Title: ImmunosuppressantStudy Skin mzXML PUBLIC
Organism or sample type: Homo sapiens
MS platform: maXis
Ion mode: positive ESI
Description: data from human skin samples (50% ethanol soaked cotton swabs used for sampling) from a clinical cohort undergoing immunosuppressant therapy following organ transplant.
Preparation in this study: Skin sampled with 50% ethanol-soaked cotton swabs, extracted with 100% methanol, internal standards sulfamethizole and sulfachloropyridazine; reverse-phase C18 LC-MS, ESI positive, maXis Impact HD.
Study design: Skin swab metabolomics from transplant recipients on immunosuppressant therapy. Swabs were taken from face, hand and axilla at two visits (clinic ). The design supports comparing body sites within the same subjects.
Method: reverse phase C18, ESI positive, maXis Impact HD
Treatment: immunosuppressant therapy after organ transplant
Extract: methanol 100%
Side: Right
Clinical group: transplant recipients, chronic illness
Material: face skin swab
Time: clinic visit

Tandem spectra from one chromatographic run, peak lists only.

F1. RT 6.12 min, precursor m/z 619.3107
large [> 33 %]: 619.3097, 540.0041, 558.0161, 475.9890
medium [8–33 %]: 455.9874, 477.9914, 331.9536, 413.9788, 393.9707, 291.9413

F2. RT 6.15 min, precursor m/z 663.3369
large [> 33 %]: 663.3368
medium [8–33 %]: 661.4314, 181.1223
small [≤ 8 %]: 312.2653, 107.0872, 121.0980, 660.3936, 331.2273, 347.2187, 309.1902

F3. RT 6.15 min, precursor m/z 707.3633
large [> 33 %]: 707.3604
medium [8–33 %]: 184.0720, 704.4246, 227.1277, 293.2105, 705.4378, 171.1018, 155.1094, 125.0962, 587.4065

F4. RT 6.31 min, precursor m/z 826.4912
large [> 33 %]: 313.2723, 245.1388, 227.1280, 483.3675
medium [8–33 %]: 189.1109, 228.1314, 314.2749, 484.3663, 109.1001, 125.0978

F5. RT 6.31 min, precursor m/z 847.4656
large [> 33 %]: 847.4659
medium [8–33 %]: 245.1347
small [≤ 8 %]: 223.1438, 591.2274, 484.3632, 153.0913, 547.2844, 477.2717, 217.1403, 845.4576

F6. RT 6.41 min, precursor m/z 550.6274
large [> 33 %]: 550.6285
medium [8–33 %]: 143.0762, 159.0780, 393.2224, 339.2457, 409.2171, 547.5391, 419.2156, 548.3174, 265.1657

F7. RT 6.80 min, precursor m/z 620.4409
large [> 33 %]: 540.0074, 558.0176, 477.9887, 455.9875, 393.9744, 353.9593, 415.9742
medium [8–33 %]: 620.4426, 541.0071, 413.9767

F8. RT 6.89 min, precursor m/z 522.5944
large [> 33 %]: 522.5964
medium [8–33 %]: 298.3489
small [≤ 8 %]: 133.0859, 184.0757, 299.3507, 270.3141, 121.0668, 206.0752, 159.1107, 191.1775

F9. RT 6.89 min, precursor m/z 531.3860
large [> 33 %]: 531.3867
medium [8–33 %]: 235.1302
small [≤ 8 %]: 125.0965, 341.2365, 529.2855, 154.9682, 275.1421, 161.1378, 175.0819, 529.3840

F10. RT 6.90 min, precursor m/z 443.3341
large [> 33 %]: 443.3332
medium [8–33 %]: 221.1229, 441.2333, 93.0695, 183.0817, 320.0592, 165.0917, 303.1797, 137.1310, 147.1207

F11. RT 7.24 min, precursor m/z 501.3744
large [> 33 %]: 501.3760
small [≤ 8 %]: 277.0380, 151.0784, 197.1124, 123.1166, 311.1405, 134.0699, 162.0962, 137.1356, 165.0788

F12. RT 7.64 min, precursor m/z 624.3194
large [> 33 %]: 622.0287
medium [8–33 %]: 540.0047, 477.9944
small [≤ 8 %]: 455.9894, 393.9696, 413.9722, 475.9948, 558.0122, 541.0059, 331.9532

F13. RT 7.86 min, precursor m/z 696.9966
large [> 33 %]: 117.0921, 175.1362, 233.1691, 123.0823, 371.2423, 390.2450, 137.0565, 140.0734, 311.2930, 193.1431

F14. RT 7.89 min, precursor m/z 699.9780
large [> 33 %]: 699.9741
medium [8–33 %]: 233.1724, 117.0910, 255.1537, 213.0980, 230.1142, 389.2552, 175.1294, 199.1223, 698.4401

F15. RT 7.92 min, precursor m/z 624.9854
large [> 33 %]: 622.0282, 623.0287
medium [8–33 %]: 540.0079, 393.9706, 558.0297
small [≤ 8 %]: 477.9872, 331.9566, 413.9756, 541.0117, 478.9865

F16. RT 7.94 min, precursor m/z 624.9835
large [> 33 %]: 622.0287, 623.0298
medium [8–33 %]: 540.0085, 541.0134, 475.9946, 558.0149
small [≤ 8 %]: 477.9869, 393.9653, 413.9695, 478.9928

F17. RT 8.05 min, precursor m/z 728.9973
large [> 33 %]: 728.9998
medium [8–33 %]: 175.1341, 727.4830, 313.2002, 561.3580, 534.1874, 248.1695, 312.1636, 323.1840, 587.5483

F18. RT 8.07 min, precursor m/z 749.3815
large [> 33 %]: 163.0762, 207.1056, 147.0444, 177.1092, 299.0597, 133.0855, 119.0521, 89.0616, 239.0950, 459.3963

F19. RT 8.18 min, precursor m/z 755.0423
large [> 33 %]: 175.1320, 233.1732, 331.1991, 429.2874, 752.8729, 157.1227, 333.2063, 177.1397, 97.0615, 679.3371

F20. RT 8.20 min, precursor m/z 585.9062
large [> 33 %]: 199.0943, 553.8674, 333.1116, 333.1625, 573.3066, 133.0896, 109.0654, 305.0239, 565.2578, 181.0852

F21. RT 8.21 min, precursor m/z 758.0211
large [> 33 %]: 758.0176
medium [8–33 %]: 233.1734, 371.2392, 184.0739, 447.2892, 175.1338, 679.4508, 564.3869, 197.1070, 151.0975

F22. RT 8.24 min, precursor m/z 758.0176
large [> 33 %]: 758.0201
medium [8–33 %]: 184.0726, 447.2808, 131.0344, 563.3862, 215.1459, 314.2076, 175.1374, 371.2441, 185.0864

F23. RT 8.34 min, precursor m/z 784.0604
large [> 33 %]: 175.1331, 117.0908, 233.1756, 443.8610, 661.4327
medium [8–33 %]: 277.2139, 126.0673, 186.1283, 323.2378, 438.3109

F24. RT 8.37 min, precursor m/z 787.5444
large [> 33 %]: 787.5426, 785.5287, 117.0911, 233.1753
medium [8–33 %]: 313.1930, 176.1358, 679.4561, 762.5392, 738.5133, 115.0733

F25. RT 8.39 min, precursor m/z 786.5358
large [> 33 %]: 786.5373
medium [8–33 %]: 117.0910, 389.2553, 233.1785, 175.1289, 313.1999, 505.3336, 291.2206, 203.1242, 506.3413

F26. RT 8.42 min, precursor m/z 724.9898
large [> 33 %]: 87.0428, 197.1119, 475.2862, 685.4352, 88.0484, 341.1819, 399.2312, 291.2161, 195.0987, 203.1277

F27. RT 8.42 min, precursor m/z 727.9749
large [> 33 %]: 727.9703
medium [8–33 %]: 725.8179, 685.4304, 686.4426, 203.1240, 87.0438, 359.1996, 687.4535, 725.5020, 726.1682

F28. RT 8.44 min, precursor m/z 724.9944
large [> 33 %]: 87.0441, 175.1352, 117.0889
medium [8–33 %]: 203.1282, 233.1806, 533.3245, 685.4344, 341.1940, 515.3192, 704.4494

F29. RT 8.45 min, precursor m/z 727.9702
large [> 33 %]: 727.9716
medium [8–33 %]: 685.4395, 725.8284, 725.4867, 417.2552, 726.4459, 686.4435, 87.0434, 200.1240, 140.0663

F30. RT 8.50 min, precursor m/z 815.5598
large [> 33 %]: 815.5627
medium [8–33 %]: 117.0910, 175.1340, 255.1512, 621.4114, 313.1970, 795.5547, 115.0755
small [≤ 8 %]: 487.3217, 521.3051
